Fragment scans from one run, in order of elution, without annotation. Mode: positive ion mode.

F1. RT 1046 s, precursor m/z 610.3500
minor [0-10%]: 93.0695,109.0224,122.0675,133.0852,135.0797,149.0951,152.0183,153.0459,197.0375,209.1163,248.2077,292.2332. major [10-100%]: 121.0642,147.0797,151.0148,153.0118,165.0901,247.2043,291.2304.

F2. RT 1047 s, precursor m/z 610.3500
minor [0-10%]: 150.9615,196.9985,235.1091,241.0241,247.1629,253.1008,283.0628,284.0718,292.2142,329.0895,355.0725. major [10-100%]: 152.9613,165.0446,209.0631,285.0775,291.1994,335.2463,465.2368,466.2343,467.1840,592.3256,593.3455.

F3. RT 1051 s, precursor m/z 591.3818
minor [0-10%]: 208.0916,252.1474,283.1152,339.2136,380.2655,396.3046,443.2665,471.3032. major [10-100%]: 239.1160,296.1756,334.1567,383.2824,427.2943,440.3305,457.2859,484.3719,485.3646,500.3436,515.3508,528.3495,573.4121,574.4104.

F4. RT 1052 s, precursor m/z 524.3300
minor [0-10%]: 186.0436. major [10-100%]: 184.0316,185.0172,505.3567,506.3574.

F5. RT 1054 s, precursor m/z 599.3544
minor [0-10%]: 277.1003,305.1310,323.1670,347.2038,543.9612,581.2668,582.3723. major [10-100%]: 221.0670,395.2177,437.2395,543.2876.

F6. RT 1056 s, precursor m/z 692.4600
minor [0-10%]: 235.0537,291.2074,335.2787,545.3330,549.3323,562.4236,600.3713,615.3604,620.0299,632.5687,676.0599. major [10-100%]: 184.0106,563.3333,601.3745,618.4468,619.3757,657.4407,674.4164,675.4169.

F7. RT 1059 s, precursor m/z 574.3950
minor [0-10%]: 161.0360,165.0363,184.0262,205.0803,209.0697,235.0834,247.1859,253.0875,279.1225,293.1224,305.2295,317.2361,379.1971,556.4351. major [10-100%]: 249.0872,291.2018,335.2273,417.2010,431.2326,557.4081.

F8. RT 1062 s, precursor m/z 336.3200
minor [0-10%]: 170.1135,184.1486,198.1605,212.1882,221.1964,224.1880,226.1707,235.2115,238.1892,240.2129,252.2155,254.2287,266.2243,280.1857,317.2617,318.3076. major [10-100%]: 301.2983,319.3021.

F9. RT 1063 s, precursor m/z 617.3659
minor [0-10%]: 279.1526,369.2232,397.2816,543.3857. major [10-100%]: 291.1974,335.3004,381.2369,417.2628,488.1930,491.2890,529.4216,544.3651,557.4373,561.2885,571.3300,573.4520,574.4067,581.3821,587.3095,599.3270,600.4034,601.3685.

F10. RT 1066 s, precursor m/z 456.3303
minor [0-10%]: 251.0638,270.2596,271.1759,333.3300,350.2238,382.2233,387.1455,400.2227,420.3008,421.3788,447.4173. major [10-100%]: 227.0925,288.2794,313.1267,315.1961,316.1772,353.1998,377.2642,385.3284,386.3150,438.3725,439.3060.

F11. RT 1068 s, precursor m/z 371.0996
minor [0-10%]: 149.0445,266.9977,268.9772,281.0498,299.0601,315.1578,339.0373,343.2264. major [10-100%]: 91.0571,285.0085,355.0686.

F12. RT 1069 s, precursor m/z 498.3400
minor [0-10%]: 104.0701,124.9989,239.1263,315.2784,441.2162,450.3490,480.3311. major [10-100%]: 104.1066,105.1097,183.0642,184.0724,185.0762,186.0770,442.2169.

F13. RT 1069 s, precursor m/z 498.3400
minor [0-10%]: 104.0748,105.0844,186.0070,441.2108,442.2419,452.2993,478.3638,481.4374. major [10-100%]: 184.0314,185.0030,479.3479,480.3435.

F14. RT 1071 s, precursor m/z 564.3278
minor [0-10%]: 165.0457,209.0718,239.0115,283.0508,291.1847,297.0775,327.0545,335.2188. major [10-100%]: 150.9500,421.1422,547.3159.

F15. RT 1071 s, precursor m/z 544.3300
minor [0-10%]: 104.1067,107.0487,133.0854,165.0900,221.1159,222.1200,361.2694. major [10-100%]: 146.9810,184.0725,245.1888,339.2878,485.2613.

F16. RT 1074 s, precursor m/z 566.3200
minor [0-10%]: 109.0226,133.0851,147.0801,152.0184,153.0458,197.0382,209.1163. major [10-100%]: 121.0643,151.0150,153.0120,165.0902,247.2043,291.2306.

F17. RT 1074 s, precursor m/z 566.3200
minor [0-10%]: 165.0608,209.0701,241.0222,285.0554,291.2144,329.0777,335.2462,422.2066,548.5545. major [10-100%]: 152.9619,423.1677,549.3431.

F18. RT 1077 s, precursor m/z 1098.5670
minor [0-10%]: 419.2913,609.3839,704.3568,813.5396,853.5029,988.4005,1079.5529,1080.9303. major [10-100%]: 569.3706,703.3935,987.5403.

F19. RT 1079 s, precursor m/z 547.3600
minor [0-10%]: 252.1395,290.1657,352.2510,353.2727,371.2610,411.3239,456.3408,529.3414. major [10-100%]: 339.2578,366.2895,378.2381,383.2512,396.3005,399.2438,413.2525,424.3205,427.2711,440.4557,441.3483,471.3436,484.3055,530.3867.

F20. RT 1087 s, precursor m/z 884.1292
minor [0-10%]: 510.7248,528.0688. major [10-100%]: 339.9868,510.1004,867.0668.

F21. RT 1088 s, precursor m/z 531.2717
minor [0-10%]: 117.0340,119.0571,133.0184,209.0692,243.0719,261.0822,279.0956,291.2028,335.2545,373.1763,388.2581,390.8810. major [10-100%]: 235.1159,307.0882,387.2157,389.3027,390.2681,397.1680,411.1627,512.3250,513.3521,514.3544.

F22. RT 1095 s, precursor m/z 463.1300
major [10-100%]: 140.9942,197.0195,270.2811,279.1549,315.2273,327.1309,333.2373,347.2237,351.1985,353.2005,363.1671,375.2858,389.1782,406.2182,407.2293,416.3206,417.3315,427.2711,427.3164,431.3112,435.3235,445.3686.

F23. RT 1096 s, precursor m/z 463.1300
minor [0-10%]: 347.3116,375.3218,390.2204,416.3461,419.3690,433.3415. major [10-100%]: 196.9498,361.2365,381.2569,389.2045,393.0993,403.3311,406.3402,407.1894,417.2875,420.2462,427.2917,431.3041,435.3356,444.4292,445.2843,446.1536.

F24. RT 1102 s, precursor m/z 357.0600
minor [0-10%]: 93.0539,268.9931,270.9746,341.0340. major [10-100%]: 91.0571,285.0082,286.0085,287.0053.

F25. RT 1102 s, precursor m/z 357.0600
minor [0-10%]: 245.0769,270.0391,271.0459,273.1842,283.1696,297.2771,300.1367,311.2587,313.2638,315.1766,321.2109,327.2517,329.1916,338.2852,340.1674. major [10-100%]: 266.9355,267.9675,268.9788,287.0288,301.1433,339.2278,341.0359.

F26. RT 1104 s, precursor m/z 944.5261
major [10-100%]: 549.3082,574.1127,684.6408,694.2595,703.5198,705.5302,759.4569,793.4291,808.9305,826.5082,833.5758,844.6273,853.4866,859.4616,881.6802,883.5913,884.5867,888.4526,900.6306,909.6357,926.4155,927.4529.

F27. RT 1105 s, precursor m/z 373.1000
minor [0-10%]: 270.2769,270.9754,287.1616,289.1683,301.0574,303.2300,309.9477,316.3198,327.2288,341.0364,355.2242,355.2635. major [10-100%]: 91.0571,285.0083,286.0082,287.0051,288.1662,299.1623,315.1570,316.1609,317.1633,357.0656.

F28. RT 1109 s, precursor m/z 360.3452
minor [0-10%]: 101.1149,122.0226,150.0870,178.2320,270.2554,286.2687,303.2491,305.1346,314.2997,315.2382,316.2710,318.2515,324.3167,325.2348,332.2839. major [10-100%]: 298.2678,304.2294,328.2110,342.2339,343.1924,360.3495.

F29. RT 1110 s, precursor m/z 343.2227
minor [0-10%]: 231.1372,233.1498,240.2184,243.2145,259.1802,261.2122,269.2057,273.2411,283.1760,285.1846,286.1677,299.3354,301.2382,311.1419,313.0814,324.2990. major [10-100%]: 287.1476,297.3015,307.3486,315.2274,325.2086,326.8314.

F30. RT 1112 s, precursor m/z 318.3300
minor [0-10%]: 108.0899,299.3120,300.3167. major [10-100%]: 106.0859,107.0892,318.3262.

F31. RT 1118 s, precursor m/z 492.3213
major [10-100%]: 154.8502,163.9693,184.0721,195.1362,230.1436,257.1406,270.2769,281.9636,300.2874,324.1070,362.1592,363.1704,379.1633,380.1690,385.3027,386.3084,403.1747,418.2206,436.2291,456.3896,458.9892,474.2823.

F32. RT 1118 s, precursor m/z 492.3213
minor [0-10%]: 300.2141,403.1600,418.2775,421.2825,422.2875,435.3712,447.4437,455.4143,456.3639,457.3637. major [10-100%]: 419.2013,436.2316,474.2816,475.2834,475.9527.

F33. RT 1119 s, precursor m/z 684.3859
minor [0-10%]: 184.0634,355.1219,419.2465,493.2565,628.3198,649.5384,654.5497,668.1531. major [10-100%]: 429.0744,573.3375,666.4285,667.3749.

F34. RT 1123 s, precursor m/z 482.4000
minor [0-10%]: 341.2663,426.2134,446.3036,465.9725. major [10-100%]: 283.1388,464.3377,465.3593.

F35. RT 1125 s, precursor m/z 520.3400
minor [0-10%]: 150.9440,165.0139,209.0389,239.0034,253.0318,283.0571,291.1746,335.1859,377.7139,502.4998. major [10-100%]: 195.0083,377.0834,503.3045.

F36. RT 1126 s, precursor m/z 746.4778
minor [0-10%]: 177.0649,272.3251,291.1676,335.2886,543.3371,559.3371,561.2969,573.4788,656.0439,672.7565,685.4361,703.4709,730.9857. major [10-100%]: 184.0329,599.3326,605.5597,617.3359,655.3761,673.4030,711.4744,728.3565,729.4694.

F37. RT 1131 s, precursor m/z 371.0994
minor [0-10%]: 149.0437,266.9986,268.9773,281.0492,299.0605,315.1584. major [10-100%]: 91.0571,285.0081,355.0679.

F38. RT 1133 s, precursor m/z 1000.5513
minor [0-10%]: 265.1283,325.2141,327.2734,339.8414,549.9401,964.4234,982.8055,983.6064. major [10-100%]: 457.2775,475.2419,549.3343,569.3214,741.4114,759.3937,793.4834,833.4811,965.5306.

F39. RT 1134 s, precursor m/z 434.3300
minor [0-10%]: 124.9994,184.0729,263.1605,315.2278,364.2521,403.3162,404.3189,415.3164. major [10-100%]: 333.2386,334.2415,363.2490,434.3302.

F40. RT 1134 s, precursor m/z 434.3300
minor [0-10%]: 404.2975. major [10-100%]: 333.2357,334.2291,363.2415,364.2345,403.3202,415.3242,416.3302.

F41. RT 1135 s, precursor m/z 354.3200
minor [0-10%]: 284.9987,298.1361,319.2820,339.0183. major [10-100%]: 266.9809,336.3088,337.3025.

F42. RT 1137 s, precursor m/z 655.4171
minor [0-10%]: 184.0586,298.2730,519.4794,543.3513,598.4367,600.3845,625.7656. major [10-100%]: 259.1192,581.3968,599.3423,637.4382,638.2383.

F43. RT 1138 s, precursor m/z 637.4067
minor [0-10%]: 188.0482,203.0775,260.1280,379.2469. major [10-100%]: 259.1412,581.3483.

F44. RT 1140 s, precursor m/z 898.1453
minor [0-10%]: 496.1151,524.7133. major [10-100%]: 339.9896,524.1044,542.0907,881.0043.

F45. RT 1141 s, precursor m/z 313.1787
minor [0-10%]: 173.1931,201.0944,203.1701,205.0510,211.1695,229.0871,239.1358,243.1686,253.2167,255.3126,269.1898,270.2912,271.1654,277.3345,281.3195,285.1639,294.3151,296.1639. major [10-100%]: 257.1192,267.1996,268.2539,295.2141.

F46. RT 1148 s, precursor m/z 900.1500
minor [0-10%]: 341.0605,341.9571,496.2027,498.2216,542.1006,543.1231,544.0626,881.8121,883.6727. major [10-100%]: 339.9943,524.1006,525.1044,526.0815,882.9289.

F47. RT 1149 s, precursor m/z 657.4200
minor [0-10%]: 325.2806,515.3362,526.5386,537.4420,540.2815,596.9928,599.3705,602.4527,621.3647,641.3668,648.4789. major [10-100%]: 298.2523,299.2523,341.3239,597.6043,600.4565,601.4124,611.2557,622.3979,627.3640,639.2061,640.2701.

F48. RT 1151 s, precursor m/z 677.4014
minor [0-10%]: 184.0435,621.5030,631.3311,647.4080,659.4613,661.1810. major [10-100%]: 617.4286,660.4528.

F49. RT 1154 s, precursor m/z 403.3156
minor [0-10%]: 143.0596,303.1941,311.2058,321.2281,329.1589,343.1929. major [10-100%]: 251.1330,315.1986,333.2117,347.1412,385.2390.

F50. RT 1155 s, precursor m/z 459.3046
minor [0-10%]: 219.1782,264.1663,292.1982,298.2612,308.1930,336.2446,367.2041,383.8620,399.3010,413.3214,423.2722. major [10-100%]: 290.1020,311.1606,325.1765,339.2061,353.2325,366.2508,383.2289,396.2298,403.1948,441.3245,442.3231.

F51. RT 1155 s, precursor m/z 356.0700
minor [0-10%]: 92.0567,266.9963,267.9974,268.9770,269.9775,340.0374. major [10-100%]: 91.0570,285.0082,286.0083,356.0685.

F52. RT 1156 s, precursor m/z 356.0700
minor [0-10%]: 177.0792,180.0989,192.0399,268.8679,269.9556,284.9812,296.2684,310.2342,312.2885,314.2450,320.2939,327.1993,328.2950. major [10-100%]: 266.9546,267.9571,285.9989,299.1381,300.1177,337.2390,338.2672,339.1870,340.0765.

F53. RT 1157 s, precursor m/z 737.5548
minor [0-10%]: 235.0057,495.2916,590.3995,645.0068,721.3348. major [10-100%]: 263.2903,544.3582,552.5013,562.2500,603.5911,608.3516,618.3855,639.6157,646.4484,664.4301,677.5425,681.5250,701.5059,702.4826,707.5630,719.4519,720.4645.

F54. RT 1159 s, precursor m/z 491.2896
minor [0-10%]: 379.2148,389.1834,391.2579,399.1957,407.2556,421.2695,435.8918,445.3299. major [10-100%]: 183.0533,193.1188,221.1257,239.1321,417.2197,435.2038,447.2916,455.2846,473.2558.

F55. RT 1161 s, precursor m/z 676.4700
minor [0-10%]: 117.8797,129.0900,130.0605,133.0856,134.0677,144.1814,151.0150,160.0426,208.8607,223.2138,232.0216,259.1684,283.7450,423.2058. major [10-100%]: 119.0849,120.0882,133.0641,184.0723,676.4624.

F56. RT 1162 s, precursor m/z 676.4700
minor [0-10%]: 184.0146,279.1407,477.2778,529.3865,545.3823,563.2676,584.4072,601.3335,603.9528,620.3452. major [10-100%]: 546.2902,547.2962,564.2661,585.4615,602.4064,603.3384,641.4446,658.5229,659.4509.

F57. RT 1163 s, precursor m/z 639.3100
minor [0-10%]: 337.0216,338.0253,339.0269,393.0841,395.0894,469.1140,470.1178,471.1208,525.1775,527.2975,581.2402,639.3092. major [10-100%]: 219.1732,394.0872,526.1810,527.1839,582.2436,583.2465,583.3589.

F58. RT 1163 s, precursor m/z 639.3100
minor [0-10%]: 526.2314,527.2913,583.9866. major [10-100%]: 581.3785,582.3207,583.2415.

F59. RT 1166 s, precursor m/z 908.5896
minor [0-10%]: 271.1002,442.0629,454.4547,501.1899,534.1792,630.6870,632.5521,649.4727,672.4877,734.5176,765.1931,779.3392,852.5797,880.7237. major [10-100%]: 648.6035,821.7770,848.6923,872.6694,873.5518,890.5838,891.6138,908.5857.

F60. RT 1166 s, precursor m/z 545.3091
minor [0-10%]: 183.0681,184.0845,207.0565,209.1075,235.0375,253.0459,291.1160,309.1466,323.2586,433.1772,471.2704,509.3528,510.3869,517.3105. major [10-100%]: 485.3496,489.2189,527.3312,528.3837.

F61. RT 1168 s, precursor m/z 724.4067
minor [0-10%]: 266.3261,439.4270,514.2477,539.5220,573.5380,583.3464,600.6667,626.6160,637.4749,664.3852,688.3904,692.4620,694.4312,696.5582,712.4578,715.2689,716.1551. major [10-100%]: 361.3710,364.2422,689.4967,706.4044,707.5356.

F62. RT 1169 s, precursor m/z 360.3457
minor [0-10%]: 122.0544,227.2381,286.2524,299.2599,305.0810,324.3732,343.2493. major [10-100%]: 298.2814,304.2408,342.2632.

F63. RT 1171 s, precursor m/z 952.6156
major [10-100%]: 316.2311,447.3036,595.6776,693.3853,700.8028,767.5972,802.5079,805.5174,843.9142,861.7708,867.6155,889.4340,892.5099,896.5394,906.7177,908.5718,909.6163,916.4359,917.5321,922.7408,934.7028,935.6116.

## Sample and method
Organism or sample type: Homo sapiens
Mass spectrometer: LTQ Orbitrap Velos
Study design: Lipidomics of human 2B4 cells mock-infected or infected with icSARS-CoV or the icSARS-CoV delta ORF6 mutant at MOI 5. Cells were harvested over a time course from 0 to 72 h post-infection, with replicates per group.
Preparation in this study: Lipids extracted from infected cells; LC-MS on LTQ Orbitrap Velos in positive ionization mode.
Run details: treatment: icSARS-CoV infection; strain: 2B4; dose: MOI 5; material: cells; method: lipidomics, positive ionization, LTQ Orbitrap Velos; time: 24 h post-infection
Project: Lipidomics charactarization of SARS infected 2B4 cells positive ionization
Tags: proteomics
MassIVE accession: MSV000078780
